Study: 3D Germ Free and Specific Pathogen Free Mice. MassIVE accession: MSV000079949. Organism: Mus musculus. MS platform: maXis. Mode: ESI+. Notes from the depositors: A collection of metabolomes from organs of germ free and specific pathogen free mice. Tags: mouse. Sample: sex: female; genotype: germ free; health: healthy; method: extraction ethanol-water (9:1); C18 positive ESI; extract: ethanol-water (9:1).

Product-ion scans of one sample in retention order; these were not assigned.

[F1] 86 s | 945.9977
strong (>30%): 943.989
medium (5-30%): 233.132 567.886 636.848 662.680 672.041 690.627 712.551 887.349 901.576

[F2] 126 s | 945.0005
strong (>30%): 434.048 462.700 582.863 702.647 744.706 757.104 766.728 796.745 941.265 944.997

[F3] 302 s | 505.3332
strong (>30%): 505.333
medium (5-30%): 151.017 159.008 173.044 173.094 245.104 311.119 337.212 341.978 452.707

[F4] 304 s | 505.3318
strong (>30%): 505.337
medium (5-30%): 154.892 210.068 259.011 302.941 362.915 379.176 419.014 442.981 497.265

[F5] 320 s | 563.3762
strong (>30%): 563.375
medium (5-30%): 153.138 171.005 302.847 303.166 317.221 346.951 383.010 423.870 479.052

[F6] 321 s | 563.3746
strong (>30%): 563.374
medium (5-30%): 81.979 116.068 152.934 321.053 321.160 337.237 395.105 421.867 451.244

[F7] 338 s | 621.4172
strong (>30%): 621.420
medium (5-30%): 125.090 187.126 352.684 359.100 406.980 410.774 548.849 564.145 581.103

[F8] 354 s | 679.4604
strong (>30%): 679.459
medium (5-30%): 349.005 431.121 453.197 532.997 559.077 565.043 624.027 624.067 632.802

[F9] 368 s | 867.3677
strong (>30%): 453.167 454.173
medium (5-30%): 139.045 216.931 304.684 331.129 437.187 455.166 754.977 774.099

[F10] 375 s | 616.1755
strong (>30%): 616.175
medium (5-30%): 227.122 288.921 378.189 414.230 557.165 558.162 559.170 614.178
weak (<5%): 499.275

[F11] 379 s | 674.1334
strong (>30%): 616.175 617.176
medium (5-30%): 521.131 522.141 594.160 595.173 616.268 619.175 634.187 638.156

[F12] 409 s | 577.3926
strong (>30%): 577.387
medium (5-30%): 104.111 128.145 176.999 184.074 226.030 325.869 371.162 459.240 478.326

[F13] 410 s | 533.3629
strong (>30%): 533.363
medium (5-30%): 103.041 129.961 164.930 183.120 213.162 310.232 315.224 392.041 455.129

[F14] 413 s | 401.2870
strong (>30%): 401.292
medium (5-30%): 135.001 136.935 158.921 222.918 256.904 257.114 281.246 296.296 382.925

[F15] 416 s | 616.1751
strong (>30%): 557.166 616.176
medium (5-30%): 184.077 191.037 484.550 507.365 556.189 558.161 559.164 614.196

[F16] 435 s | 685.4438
strong (>30%): 365.204 366.211
medium (5-30%): 225.111 242.280 253.076 313.723 366.369 399.174 587.330 649.047

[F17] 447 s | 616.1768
strong (>30%): 616.179
medium (5-30%): 88.061 240.169 244.038 447.141 465.218 555.139 557.165 558.171 559.178

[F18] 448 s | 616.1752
strong (>30%): 616.175
medium (5-30%): 192.971 299.113 522.276 555.234 557.161 558.170 562.019 598.166 614.175

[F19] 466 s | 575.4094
strong (>30%): 575.413
medium (5-30%): 129.056 138.028 222.900 230.958 291.254 338.944 405.030 442.951 573.366

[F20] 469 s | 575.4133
strong (>30%): 575.412
medium (5-30%): 102.070 148.977 160.048 171.065 184.077 265.035 267.093 297.231 343.221

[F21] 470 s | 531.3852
strong (>30%): 531.388
medium (5-30%): 82.941 143.023 175.145 339.739 359.202 388.072 443.211 448.924 471.231

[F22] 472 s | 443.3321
strong (>30%): 443.336
medium (5-30%): 197.096 227.056 265.158 298.247 321.242 352.270 368.213 385.164 397.294

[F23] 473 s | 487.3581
strong (>30%): 487.360
medium (5-30%): 95.087 186.086 201.113 315.192 317.200 429.343 431.306 451.345 473.131

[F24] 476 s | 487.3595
strong (>30%): 487.357
medium (5-30%): 102.132 109.102 124.939 164.928 198.841 369.026 371.960 395.394 436.782

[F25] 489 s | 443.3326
strong (>30%): 443.332
medium (5-30%): 134.015 159.119 169.017 177.049 233.230 380.183 385.336 396.189 427.319

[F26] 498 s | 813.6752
strong (>30%): 184.074
medium (5-30%): 185.081 208.001 370.810 421.243 462.358 478.343 589.027 758.992 813.679

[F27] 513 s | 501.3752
strong (>30%): 501.376
medium (5-30%): 95.083 181.012 291.234 299.976 304.888 311.126 329.243 389.931 443.269

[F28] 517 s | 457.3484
strong (>30%): 457.351
medium (5-30%): 96.090 136.084 187.058 225.287 256.264 261.140 341.232 376.313 423.326

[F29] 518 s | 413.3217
strong (>30%): 413.322
medium (5-30%): 50.978 109.102 151.144 155.092 209.087 330.692 371.156 375.219 411.101

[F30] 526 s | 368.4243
strong (>30%): 324.328 368.426
medium (5-30%): 89.122 93.072 95.083 142.997 150.154 215.082 268.268 325.332

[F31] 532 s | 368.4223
strong (>30%): 324.327 368.424
medium (5-30%): 107.083 152.153 164.966 177.992 264.270 325.329 362.007 362.449

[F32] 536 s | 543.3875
strong (>30%): 543.390
medium (5-30%): 87.046 221.174 246.192 311.289 311.898 315.147 325.701 337.114 345.221

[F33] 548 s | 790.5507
strong (>30%): 184.073
medium (5-30%): 164.005 167.136 186.080 353.749 524.358 581.976 603.528 605.584 651.536

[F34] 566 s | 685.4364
strong (>30%): 685.437
medium (5-30%): 97.098 117.090 157.134 184.072 201.031 264.860 279.010 465.858 495.415

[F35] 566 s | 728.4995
strong (>30%): 184.073 186.124 685.434 686.441 687.445
medium (5-30%): 117.095 160.035 185.077 215.143 728.497

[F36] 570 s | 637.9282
strong (>30%): 87.044 101.099 172.039 200.122 203.128 229.134 261.169 284.780 358.212 635.387

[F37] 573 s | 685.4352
strong (>30%): 685.435
weak (<5%): 86.104 148.824 175.132 200.116 221.114 269.089 553.334 613.338 661.974

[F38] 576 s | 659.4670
strong (>30%): 495.264 551.331 607.388 659.468
medium (5-30%): 181.947 184.101 313.298 439.203 496.268 608.399

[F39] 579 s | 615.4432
strong (>30%): 615.442
medium (5-30%): 87.042 117.088 200.868 207.097 281.973 306.856 455.346 612.398 613.333

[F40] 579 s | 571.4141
strong (>30%): 571.417
medium (5-30%): 96.041 133.087 142.090 145.104 200.170 222.871 252.877 306.091 506.367

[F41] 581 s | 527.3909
strong (>30%): 527.391
medium (5-30%): 101.075 139.113 184.889 221.150 301.966 332.748 343.970 371.252 401.310

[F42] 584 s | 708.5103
strong (>30%): 495.263 551.328 607.393 608.392 663.454 664.451
medium (5-30%): 184.073 552.324 553.333 609.404

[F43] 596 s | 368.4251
strong (>30%): 368.422
medium (5-30%): 97.098 170.875 191.186 324.324 350.389
weak (<5%): 166.164 233.786 293.062 350.331

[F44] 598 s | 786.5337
strong (>30%): 184.073 186.122
medium (5-30%): 115.079 117.090 124.086 157.104 186.078 215.144 784.578 786.531

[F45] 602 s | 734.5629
strong (>30%): 184.073
medium (5-30%): 87.044 117.094 185.077 199.945 219.118 229.140 230.273 476.389 634.013

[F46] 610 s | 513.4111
strong (>30%): 513.409
medium (5-30%): 285.818 287.734 296.903 309.813 333.144 343.266 427.263 451.144 490.824

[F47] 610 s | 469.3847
strong (>30%): 469.386
medium (5-30%): 110.064 159.897 206.094 213.006 235.134 311.190 317.006 353.809 467.382

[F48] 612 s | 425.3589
strong (>30%): 425.357
medium (5-30%): 90.974 123.117 125.130 147.960 162.993 179.108 184.080 184.886 246.960

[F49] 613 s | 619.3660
strong (>30%): 619.365
medium (5-30%): 139.071 151.013 191.106 284.813 367.985 398.766 493.024 518.060 617.417

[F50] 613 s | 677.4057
strong (>30%): 677.405
medium (5-30%): 184.069 292.919 371.168 415.182 455.172 458.895 495.271 528.820 551.356

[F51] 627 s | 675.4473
strong (>30%): 675.448
medium (5-30%): 157.121 181.946 198.187 206.135 290.136 449.339 480.107 616.572 673.468

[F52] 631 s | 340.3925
strong (>30%): 340.393
medium (5-30%): 123.124 143.085 167.169 171.065 278.274 296.037 296.295 298.319 338.346

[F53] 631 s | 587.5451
strong (>30%): 587.547
medium (5-30%): 115.072 180.951 282.808 289.984 303.197 383.170 439.815 468.849 572.544

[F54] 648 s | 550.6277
strong (>30%): 550.623
medium (5-30%): 95.085 131.078 185.899 216.921 296.896 322.165 386.152 386.984 548.370

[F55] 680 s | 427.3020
strong (>30%): 427.303
medium (5-30%): 158.962 163.072 167.097 226.951 260.023 379.169 383.026 425.293 425.360

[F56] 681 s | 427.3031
strong (>30%): 427.304
medium (5-30%): 128.953 162.054 226.010 273.096 367.322 371.169 389.253 425.350 425.445

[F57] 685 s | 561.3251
strong (>30%): 559.378 559.517 561.327
medium (5-30%): 132.986 163.123 174.052 184.970 310.304 339.040 515.328

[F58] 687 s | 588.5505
strong (>30%): 216.925 588.551
medium (5-30%): 158.962 200.113 217.097 218.920 235.131 407.285 521.454 535.335

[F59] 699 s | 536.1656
strong (>30%): 281.052 299.062 300.062 344.975
medium (5-30%): 149.046 167.056 222.087 282.054 282.282 301.060

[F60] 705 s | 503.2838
strong (>30%): 503.283
medium (5-30%): 90.980 132.987 155.115 227.966 269.961 303.188 399.241 457.271 501.355

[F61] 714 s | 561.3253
strong (>30%): 559.381 559.515 561.326
medium (5-30%): 90.974 158.964 159.975 226.949 282.290 439.052 499.373

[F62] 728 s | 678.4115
strong (>30%): 158.991 169.051 216.922 226.948 234.073 252.893 304.989 310.825 316.224 678.411

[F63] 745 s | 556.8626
strong (>30%): 158.968 208.885 216.920 226.954 328.187 352.895 403.910 553.833 554.333 554.859

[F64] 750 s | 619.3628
strong (>30%): 619.366
medium (5-30%): 82.946 176.069 198.085 226.949 515.323 537.425 616.585 617.501 617.573

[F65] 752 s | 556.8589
strong (>30%): 80.949 174.010 176.069 216.921 218.917 226.952 254.241 422.958 553.843 554.330

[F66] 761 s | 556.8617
strong (>30%): 87.042 89.060 135.004 158.961 185.934 216.923 226.949 235.140 301.266 336.804

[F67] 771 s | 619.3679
strong (>30%): 619.371
medium (5-30%): 148.936 216.919 225.039 230.989 317.059 357.139 503.321 616.599 617.115

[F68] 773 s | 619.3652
strong (>30%): 619.364
medium (5-30%): 158.963 163.001 216.921 218.927 229.062 240.952 322.326 515.335 616.587

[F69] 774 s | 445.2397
strong (>30%): 399.232 445.243
medium (5-30%): 176.072 203.208 299.165 310.167 399.282 400.237 443.290 443.336

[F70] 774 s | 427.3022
strong (>30%): 427.305
medium (5-30%): 90.978 176.061 184.882 202.859 213.064 226.949 255.031 386.172 425.423

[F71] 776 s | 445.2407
strong (>30%): 445.239
medium (5-30%): 80.947 128.957 158.050 172.989 206.891 246.848 314.206 399.239 443.330

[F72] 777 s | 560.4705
strong (>30%): 84.043 200.215 412.384 457.275 458.290 504.155 513.310 515.317 536.357 557.447

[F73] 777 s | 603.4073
strong (>30%): 537.388 603.403
medium (5-30%): 90.061 311.294 347.325 369.202 497.513 539.406 601.390 601.473

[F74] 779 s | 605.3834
strong (>30%): 537.394 538.391 603.405
medium (5-30%): 112.075 143.011 203.134 396.684 539.399 581.377 605.387

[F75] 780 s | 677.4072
strong (>30%): 243.966 677.405
medium (5-30%): 157.109 487.232 537.392 538.396 539.395 539.441 632.397 675.483

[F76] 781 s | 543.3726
strong (>30%): 540.400 541.397
medium (5-30%): 175.134 228.247 256.264 283.256 462.273 483.072 509.162 540.534

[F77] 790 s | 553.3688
strong (>30%): 550.626 551.630
medium (5-30%): 158.964 166.092 185.886 211.971 216.922 226.950 285.815 529.603

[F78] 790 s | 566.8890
strong (>30%): 158.964 226.951
medium (5-30%): 90.979 97.859 153.067 160.036 176.968 226.877 240.977 310.899

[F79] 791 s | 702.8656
strong (>30%): 226.952 362.927
medium (5-30%): 90.975 158.967 227.953 228.960 294.938 363.930 430.846 430.915

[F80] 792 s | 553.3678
strong (>30%): 550.631 551.635
medium (5-30%): 140.067 144.929 158.965 226.952 393.903 481.816 550.413 550.704
